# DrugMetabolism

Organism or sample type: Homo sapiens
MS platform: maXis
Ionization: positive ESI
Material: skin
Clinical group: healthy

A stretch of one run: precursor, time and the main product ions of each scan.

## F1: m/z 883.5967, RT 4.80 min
879.6413 3
880.6443 2
881.5816 1
883.5962 100

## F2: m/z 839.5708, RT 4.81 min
818.6008 1
835.6141 2
836.6204 1
837.5627 1
839.5704 100

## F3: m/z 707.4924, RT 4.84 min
705.4792 1
707.4923 100

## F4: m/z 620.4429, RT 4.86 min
619.4397 100
620.4428 31

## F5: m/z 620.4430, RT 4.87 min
619.4396 100
620.4427 33

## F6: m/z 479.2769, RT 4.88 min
85.0938 2
89.0532 4
133.0818 6
136.9950 28
147.0156 2
172.9954 3
175.0131 2
191.0074 9
193.0602 16
200.9941 6
219.0031 100
220.0056 6
237.0130 15
249.1237 4
275.0663 23
276.0714 3
283.1762 3
293.0769 30
294.0800 3
349.1407 55
350.1457 10
399.3107 2
405.2037 24
406.2075 4
423.2128 20
424.2161 4
465.3787 12
479.2764 55

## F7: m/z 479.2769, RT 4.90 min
89.0542 4
133.0817 4
136.9948 30
172.9968 3
177.1097 4
191.0082 9
193.0601 16
200.9916 5
219.0033 100
220.0066 8
237.0136 14
249.1210 6
275.0677 21
276.0699 4
283.1735 6
293.0768 27
294.0785 3
349.1400 65
350.1454 14
367.1520 3
405.2031 27
406.2083 6
421.3514 3
423.2137 25
424.2152 3
465.3778 12
466.3929 3
479.2774 59

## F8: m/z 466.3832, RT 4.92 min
85.0948 18
89.0535 73
90.0574 4
97.0956 2
99.1119 8
111.1112 5
113.1276 15
117.0844 3
125.1267 2
127.1434 11
133.0815 100
134.0846 10
141.1602 2
177.1097 49
178.1135 4
183.2077 7
195.1210 10
221.1361 7
227.2343 6
239.1491 11
265.1649 3
271.2611 8
283.1738 63
284.1785 14
315.2902 7
316.2905 3
421.3492 4
466.3822 28

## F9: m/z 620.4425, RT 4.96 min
540.0050 2
620.4426 100

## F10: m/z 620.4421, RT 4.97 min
540.0054 3
620.4435 100

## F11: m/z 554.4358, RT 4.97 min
85.0947 13
87.0378 3
89.0532 58
99.1097 10
111.1103 4
113.1278 10
127.1429 4
133.0812 100
134.0849 7
141.1608 3
161.1152 4
175.0973 3
177.1086 52
178.1134 6
183.2082 25
221.1357 17
227.2350 6
239.1484 4
265.1613 6
271.2597 13
283.1772 6
309.1907 5
315.2896 15
327.2017 8
371.2265 56
372.2312 11
509.4047 5
554.4332 27

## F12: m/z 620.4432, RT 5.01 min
540.0026 2
620.4428 100

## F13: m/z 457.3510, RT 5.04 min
143.1047 1
189.1592 1
207.1726 3
229.1575 1
233.1515 1
437.3409 2
438.3507 1
441.3618 1
455.3511 12
457.3500 100

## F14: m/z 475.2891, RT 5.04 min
123.0027 8
141.0131 34
150.9986 3
159.0253 38
160.0261 3
164.1617 3
169.0098 49
187.0203 100
188.0277 6
197.0063 15
197.0814 5
215.0174 86
216.0164 9
217.0210 3
225.0728 11
243.0837 25
244.0892 3
271.0802 99
272.0835 7
281.1402 3
283.1705 3
299.1480 33
300.1556 4
327.1422 5
345.1537 5
401.2178 9
457.3694 3
473.3276 5

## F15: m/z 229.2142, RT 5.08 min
81.0610 4
83.0459 5
85.0949 25
86.0958 4
89.0531 16
95.0733 4
97.0601 5
97.0929 8
101.0502 3
103.0680 12
104.0718 4
109.0979 4
111.1115 5
116.0727 4
117.0873 7
121.1029 4
125.0903 6
129.1236 3
135.0425 3
136.1268 3
139.1080 4
145.1146 5
149.1167 4
163.0228 4
173.1502 6
188.1680 4
191.0179 5
229.2129 100

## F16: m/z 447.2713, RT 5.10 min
85.0647 1
109.0925 1
133.0783 1
145.1034 1
233.1611 1
255.2316 1
315.0972 2
355.2024 1
381.3584 1
411.3232 1
444.3359 100
445.2321 7
445.2976 6
445.3392 32
447.2721 47

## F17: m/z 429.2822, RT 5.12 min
95.0789 3
121.1052 3
125.0872 3
151.0715 13
159.1130 6
165.0542 3
171.1021 2
179.0652 13
197.0771 11
201.1619 3
225.0744 100
226.0816 7
227.0787 5
239.1751 5
243.0870 16
253.1405 7
281.1393 12
282.1454 4
299.1454 23
300.1530 4
355.2124 12
383.3619 4
393.3496 5
409.3087 4
411.3629 9
412.3685 3
427.2978 10
427.3525 8

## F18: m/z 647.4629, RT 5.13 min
124.0769 2
125.0899 1
133.0783 2
149.0558 2
151.0698 1
157.1199 1
174.1264 1
201.1349 1
217.1059 3
287.1898 1
337.1046 12
339.1405 1
377.1723 1
393.3070 2
409.2242 1
420.3696 1
439.3575 1
451.2255 1
463.3608 1
479.2868 2
483.2618 1
637.8676 2
644.3815 1
645.3073 2
645.3967 4
645.4469 8
645.8996 1
647.4669 100

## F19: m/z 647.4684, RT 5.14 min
113.1275 1
133.0757 1
146.0870 1
161.0803 1
208.1330 1
217.1253 1
247.1817 1
292.2501 1
333.0961 1
337.0619 1
337.1038 7
338.1015 2
351.2457 1
393.1410 1
427.1932 1
617.7982 1
624.0302 1
626.4418 1
627.4930 1
627.9029 1
644.3699 1
644.4172 1
644.4449 1
644.5223 2
644.8787 2
645.4055 3
645.4650 3
647.4684 100

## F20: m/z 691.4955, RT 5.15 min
89.0461 1
102.0646 1
122.0609 1
131.0596 1
133.0797 2
149.0579 1
154.0834 1
155.0981 1
173.0591 1
183.1001 1
197.0938 1
215.1866 1
223.1351 1
235.0803 1
261.1242 1
265.1654 2
337.1014 2
355.2766 2
365.1453 1
452.2670 1
510.4167 4
688.4730 2
688.5239 1
688.5634 1
689.4193 4
689.4677 3
689.9152 3
691.4932 100

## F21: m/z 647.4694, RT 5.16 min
133.0781 2
137.1262 1
175.1143 1
187.0923 1
230.1287 1
232.1129 1
247.1482 1
247.1969 1
250.1273 1
305.1646 1
315.2974 1
337.1042 14
338.1137 1
353.2350 1
389.7636 1
397.3180 1
429.3500 1
437.3397 1
442.2647 1
451.2260 1
624.2292 1
627.4759 1
644.3790 2
644.4526 2
644.5027 2
645.3889 3
645.4446 5
647.4683 100

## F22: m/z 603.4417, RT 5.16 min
117.0869 1
137.1270 1
165.0909 1
165.1245 1
177.1220 1
179.0941 1
195.0968 1
245.1012 1
249.1429 1
255.1973 1
259.0947 1
261.1134 1
289.1895 1
291.2306 1
296.0973 1
305.2156 1
312.3124 1
365.1359 1
402.3008 1
409.2745 1
531.3128 1
600.2640 1
600.3547 2
600.4260 2
600.4967 1
601.3758 5
601.4272 5
603.4419 100

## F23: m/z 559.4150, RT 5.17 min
111.0645 1
117.0872 2
135.0739 1
136.0731 1
137.0957 1
138.0538 1
144.0924 1
155.0965 1
163.0744 1
165.0819 1
193.1138 1
245.1796 1
252.2728 1
255.1011 1
265.2184 1
325.1971 1
343.1422 1
349.1836 1
350.1864 1
434.2970 1
451.2132 1
507.4143 1
510.3902 1
555.8564 1
556.3897 2
557.3456 4
557.3939 4
559.4159 100

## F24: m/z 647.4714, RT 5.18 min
101.0659 1
119.0885 1
123.1136 1
210.1553 1
226.1406 1
265.1385 1
287.1636 2
289.2059 1
319.2253 1
337.1055 13
338.1320 2
351.2104 2
355.2243 1
361.2454 1
439.3571 2
472.3950 1
487.2484 1
551.4349 1
631.7945 1
644.4203 1
644.4540 2
644.8899 1
645.3553 2
645.4020 6
645.4547 9
645.5186 2
645.9014 2
647.4668 100

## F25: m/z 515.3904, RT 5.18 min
89.0520 1
143.1040 1
149.1121 1
159.0808 1
166.0843 1
178.9924 1
183.0948 1
189.0904 1
200.1547 1
249.1785 1
263.1613 1
281.0999 1
304.1944 1
313.2100 1
337.2764 1
397.2733 1
415.2717 1
431.9600 1
456.2605 1
457.5396 1
483.3522 1
484.3587 1
495.3670 1
505.3471 1
512.3497 2
513.1108 1
513.3610 12
515.3852 100

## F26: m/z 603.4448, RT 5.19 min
89.0553 1
102.0629 1
125.0918 3
149.0533 1
187.0469 1
189.1631 1
194.1151 1
195.0983 1
221.1197 1
222.1946 1
261.1035 1
278.3045 1
327.2112 2
365.1444 2
369.2318 1
393.1884 1
397.1474 1
423.3785 1
426.3729 2
540.4886 1
541.2964 1
542.8354 1
600.3538 2
600.3890 2
600.8583 3
601.4008 4
601.4356 5
603.4431 100

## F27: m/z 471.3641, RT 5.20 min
111.1182 1
125.0939 1
126.0886 1
135.0842 1
135.1084 1
155.1140 1
161.1333 1
169.0808 2
175.1444 1
177.0788 1
189.1582 1
231.0105 3
249.0589 1
285.2233 1
297.1329 1
313.2909 1
315.1012 1
315.1353 2
343.1407 1
371.2026 3
389.1710 2
424.3307 1
439.3571 2
451.3829 1
455.2723 1
455.3461 2
469.3423 6
471.3625 100

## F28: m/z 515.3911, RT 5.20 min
83.0791 1
85.0932 1
136.0514 1
140.1031 1
145.0966 1
149.0616 1
157.1028 1
177.1105 1
177.1584 1
205.1237 1
211.1016 1
227.1900 1
239.1476 1
255.0125 1
263.0863 1
287.1599 1
309.1029 1
335.2529 1
388.1714 1
395.2897 1
397.2639 4
437.3295 1
441.3167 1
457.3062 1
475.2220 1
512.3549 2
513.3630 12
515.3876 100

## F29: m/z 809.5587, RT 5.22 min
85.0958 1
149.0532 1
183.1984 1
184.0700 1
215.1252 1
217.0884 1
254.1459 2
305.1666 1
323.1839 1
337.1019 2
338.1079 1
471.2323 1
495.2618 6
496.2607 1
507.3674 1
586.5596 1
658.9592 1
729.7791 1
805.5292 2
805.6080 2
806.4664 1
806.4987 2
806.5683 4
806.9657 1
807.4808 3
807.5815 1
807.9806 2
809.5593 100

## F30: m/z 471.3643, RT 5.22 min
125.0968 1
133.0822 3
145.0945 2
169.0818 1
202.9800 1
213.0029 2
229.1548 1
259.0356 1
259.0780 1
259.1990 1
277.1968 1
287.0718 1
297.1330 2
299.2545 2
315.0998 1
315.1397 1
317.1587 1
325.1422 1
343.1349 2
372.2036 1
389.1702 3
391.3418 2
392.3573 2
452.3216 1
455.3640 1
457.3626 1
469.3277 3
471.3629 100

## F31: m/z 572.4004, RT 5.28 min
81.0232 32
117.0845 84
133.0793 26
157.0987 16
175.1306 57
177.1077 35
186.1192 100
215.1444 36
233.1732 48
234.1836 13
259.0347 15
273.1826 16
283.2610 35
291.2093 14
331.2109 18
371.2321 23
403.2354 15
429.2738 20
505.3409 22
563.3644 16
569.3592 96
569.4047 28
569.4505 13
569.8593 96
570.3703 71
570.4049 33
570.8644 29
572.3925 14

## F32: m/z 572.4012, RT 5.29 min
81.0241 25
89.0503 8
101.0903 15
117.0843 47
157.0997 23
157.1167 14
175.1293 52
176.1312 10
186.1223 100
215.1399 32
233.1766 8
244.1642 22
261.1052 8
273.1875 9
302.2054 9
309.0569 9
313.1931 10
389.2469 15
429.2780 12
447.2946 10
487.3221 10
505.3347 19
537.3877 9
563.3601 12
569.3575 76
569.8634 44
570.3664 37
570.8585 11

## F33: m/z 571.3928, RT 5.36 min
81.0247 13
87.0399 10
115.0705 67
117.0851 26
123.0749 9
133.0800 9
151.0978 9
156.0918 14
157.1054 9
173.1158 11
175.1014 10
175.1295 9
185.1140 88
214.1366 32
233.1801 14
272.1801 14
273.1816 10
289.2031 10
311.1759 9
329.1901 14
387.2380 10
405.2981 9
445.2847 9
491.2815 9
568.4307 11
569.3334 12
569.4047 100
569.8760 10

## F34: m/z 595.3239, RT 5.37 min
89.0543 21
99.0029 15
108.0852 12
117.0877 24
155.0666 38
173.0753 18
180.9864 65
198.9984 12
237.0522 34
253.0467 16
271.2638 11
293.1110 24
349.1738 15
353.0584 16
409.1238 48
410.1454 11
415.2516 13
465.1888 68
466.1847 12
517.3489 12
521.2498 54
522.2504 14
539.2615 38
540.2780 16
592.3784 21
593.3251 14
593.3921 43
595.3258 100

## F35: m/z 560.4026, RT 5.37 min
89.0552 22
99.0762 16
101.0881 10
108.0789 35
115.0685 66
117.0859 55
124.9837 11
133.0818 59
134.0836 10
137.1032 24
166.1271 18
175.1274 44
177.1083 21
220.1864 10
222.1398 11
233.1783 21
237.1094 15
241.2548 9
283.1728 15
329.2926 9
439.3373 11
479.3970 100
480.4009 34
541.4395 11
557.3562 23
557.4062 28
558.3766 12
558.6790 14

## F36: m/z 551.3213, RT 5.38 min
97.0961 2
99.0783 1
157.0056 2
157.0771 1
166.0865 1
185.0738 1
188.9853 2
213.0731 1
223.1653 1
231.0881 4
234.9969 1
235.1401 2
281.2281 1
283.1736 1
287.1457 1
365.1340 2
365.1769 1
449.2533 2
451.2625 1
471.3609 1
475.3795 1
477.2517 4
533.4286 1
543.3509 1
548.3606 4
549.3016 8
549.3668 7
551.3203 100

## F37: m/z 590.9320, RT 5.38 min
108.0810 31
115.0698 14
117.0856 100
137.1003 45
166.1262 12
175.1048 11
175.1300 63
176.1318 26
204.1524 27
233.1699 16
265.1179 24
291.2142 25
325.1237 8
377.2440 10
381.2014 11
409.1300 8
411.3615 21
455.2833 11
465.1888 13
523.2809 8
539.2706 10
587.3960 9
587.4340 14
588.4139 11
589.2866 13
589.3273 10
589.3757 9
589.4094 14

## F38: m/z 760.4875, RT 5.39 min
89.0560 3
133.0814 8
146.0914 2
149.0540 2
155.0923 3
166.0910 3
177.1144 3
209.1082 3
221.1326 2
262.2541 2
283.2596 9
333.1860 3
337.1051 4
365.1407 2
377.2176 4
445.2392 5
599.4310 2
602.8745 3
648.8994 2
708.9132 2
727.9827 2
750.0051 3
757.4978 5
758.0090 12
758.4051 11
758.5097 14
758.9172 14
760.4895 100

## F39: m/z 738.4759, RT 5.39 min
89.0525 7
133.0820 5
144.0749 4
165.1235 2
175.0956 3
177.1086 4
188.1026 3
199.1265 2
210.1180 4
265.1679 4
283.2603 6
300.2270 2
303.2387 2
309.1797 3
333.1837 2
475.2664 2
556.4551 4
574.4646 5
575.4802 2
735.3906 10
735.4700 7
735.5203 16
735.9938 9
736.3990 24
736.5226 8
736.9107 30
736.9659 4
738.4746 100

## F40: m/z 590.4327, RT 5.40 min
81.0626 3
101.0913 5
108.0804 30
115.0714 5
117.0865 100
118.0879 6
135.0981 6
137.1030 31
146.1111 7
157.1221 9
166.1236 20
175.1296 74
176.1351 11
204.1509 17
209.0546 6
233.1745 23
234.1760 8
262.1957 8
291.2156 12
309.2265 5
321.1797 5
325.1298 7
367.2661 4
377.2601 4
381.1912 5
429.3747 5
587.4172 15
590.4276 6

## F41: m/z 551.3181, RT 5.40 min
87.0349 2
133.0915 1
142.1152 2
163.0093 1
177.1102 4
183.1425 1
186.1225 2
192.1019 2
219.1234 1
254.1417 1
265.1770 1
267.2330 1
297.2739 1
371.2155 1
393.1937 1
449.2451 2
450.3544 1
451.2629 1
477.2447 4
478.2376 2
493.2364 3
495.2476 3
531.3872 2
535.4860 1
548.3859 2
549.3035 22
549.3764 4
551.3193 100

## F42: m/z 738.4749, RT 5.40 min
133.0808 2
166.0928 2
177.1067 3
188.0990 4
193.0793 2
232.1234 4
283.2596 2
299.1732 2
319.2292 2
320.7526 2
353.2205 3
360.3695 2
397.2559 2
407.3537 3
422.2569 2
569.3143 2
595.2414 2
705.4669 3
733.6029 2
734.4589 2
734.5127 4
735.3862 15
735.5220 45
735.9994 13
736.3977 22
736.5214 25
736.9044 8
738.4736 100

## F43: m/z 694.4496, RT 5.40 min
89.0543 11
117.0863 2
121.0603 3
133.0827 8
149.1236 4
161.1120 4
177.1078 9
188.0995 5
190.1159 3
259.1511 2
274.1871 3
276.1562 3
283.2639 7
384.2343 2
572.4241 4
582.3578 3
672.8923 3
675.4430 3
684.4446 3
690.9210 3
691.3682 81
691.4437 7
691.4986 41
691.9743 11
692.3703 48
692.4762 20
692.8752 15
694.4490 100

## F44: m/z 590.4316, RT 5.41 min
87.0385 10
99.0741 12
101.0905 5
108.0799 50
115.0704 13
117.0860 86
118.0900 6
137.1016 44
146.1078 10
157.1202 13
166.1245 31
175.0984 4
175.1299 100
176.1329 13
195.1466 9
204.1522 38
233.1723 57
251.1882 4
262.1926 21
291.2141 14
309.2249 6
349.2580 9
367.2729 4
407.2973 5
411.3657 5
425.3135 5
429.3644 6
587.4132 16

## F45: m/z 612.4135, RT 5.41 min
85.0917 1
117.0885 5
135.1111 1
147.1080 2
160.1205 1
175.1256 2
177.1032 2
191.0669 2
215.1446 2
233.1806 1
235.1597 1
245.1716 1
273.1686 1
279.2316 2
283.2622 13
284.2549 2
329.1600 1
407.3646 1
505.3866 1
545.2272 1
601.4164 1
609.4169 4
609.4426 5
609.8455 2
609.9200 2
610.3996 2
610.4428 4
612.4139 100

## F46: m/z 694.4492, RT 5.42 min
83.0788 1
89.0519 3
95.0779 1
99.1060 1
117.0863 2
133.0810 2
134.0852 1
177.1086 3
188.1029 1
199.1215 2
221.1368 3
227.1288 4
309.2821 4
419.2388 2
507.2788 2
571.4301 3
572.4313 2
583.3611 1
611.4838 1
683.9743 2
691.2527 2
691.3704 63
691.4962 53
691.9698 12
692.3715 39
692.4949 18
692.8754 10
694.4467 100

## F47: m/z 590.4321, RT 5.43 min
87.0378 16
99.0760 15
101.0907 7
108.0802 50
115.0704 19
117.0859 100
118.0897 10
137.1017 54
146.1080 15
157.1181 14
159.1344 6
166.1242 46
173.1139 7
175.1288 90
195.1459 9
204.1501 58
224.1710 4
233.1724 67
251.1841 4
262.1966 11
291.2173 24
349.2536 5
411.3639 10
425.3120 7
429.3686 4
587.3385 4
587.4115 99
588.4161 45

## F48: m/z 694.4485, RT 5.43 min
89.0562 1
133.0817 1
166.0864 1
177.1171 1
221.1355 2
309.1926 1
571.4221 3
691.3672 71
691.4975 100
691.9728 3
692.3717 35
692.4984 40
692.8805 5
694.4481 37

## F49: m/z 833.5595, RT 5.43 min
133.0838 1
163.0733 1
173.1328 1
177.1108 1
295.2268 1
309.2751 1
310.2727 1
310.8560 1
475.2497 1
475.2971 1
476.2935 1
507.4176 1
519.2531 1
797.5513 1
813.5326 1
813.5976 1
829.4635 1
829.5262 1
829.6120 3
830.4561 1
830.5100 1
830.5685 2
830.6179 2
831.4659 4
831.5852 4
831.9373 2
832.0115 2
833.5591 100

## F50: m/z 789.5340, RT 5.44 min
133.0809 1
177.1101 1
184.0701 2
309.2801 1
310.2806 1
311.2805 1
675.4517 1
731.5236 1
732.5311 1
733.5195 1
769.5641 1
785.4838 1
785.5570 2
786.0533 1
786.4395 1
786.5237 1
786.5797 1
787.4295 1
787.5140 2
787.5788 4
787.9714 1
789.5318 100

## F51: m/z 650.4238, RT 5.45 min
89.0526 2
133.0828 3
166.0865 1
177.1084 2
188.1019 1
337.1006 4
567.4576 1
568.4569 1
639.4296 1
647.3421 31
647.4709 100
647.9451 4
648.3458 13
648.4734 43
648.8480 3
650.4203 40
